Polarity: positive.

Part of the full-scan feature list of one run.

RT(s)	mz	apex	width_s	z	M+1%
1017	419.339	9.8e1	5	-	-
1017	626.657	7.2e1	4	-	-
1017	502.433	1.7e2	4	-	-
1017	664.566	1.2e2	8	-	-
1017	575.435	9.6e1	5	-	-
1018	650.538	1.4e2	8	-	-
1018	595.494	1.1e2	7	-	-
1018	611.630	1.1e2	10	-	-
1018	417.318	9.6e1	4	-	-
1018	728.593	7.7e1	9	-	-
1018	790.594	7.6e1	7	-	-
1018	402.296	6.0e1	4	-	-
1018	749.554	5.0e1	3	-	-
1018	730.574	7.5e1	4	-	-
1018	694.721	6.2e1	4	-	-
1019	514.434	1.4e2	6	-	-
1019	469.443	1.3e2	5	-	-
1019	705.536	7.2e1	4	-	-
1019	428.427	6.8e1	5	-	-
1019	217.113	5.1e1	3	-	-
1019	702.216	1.9e2	3	1	71
1019	444.357	8.4e1	11	-	-
1019	413.289	8.1e1	6	-	-
1019	404.321	6.2e1	6	-	-
1020	442.438	9.1e1	7	-	-
1020	775.604	5.5e1	3	-	-
1020	688.524	5.3e1	4	-	-
1020	697.597	1.1e2	8	-	-
1020	687.655	9.5e1	9	-	-
1020	414.409	5.4e1	2	-	-
1021	475.403	2.0e2	17	-	-
1021	447.368	1.9e2	31	-	-
1021	760.224	1.2e2	13	-	-
1021	659.525	1.1e2	4	-	-
1021	471.370	1.1e2	7	-	-
1021	428.421	1.0e2	4	-	-
1021	525.413	9.6e1	4	-	-
1021	665.533	9.0e1	4	-	-
1021	732.727	7.5e1	19	-	-
1021	761.591	6.3e1	4	-	-
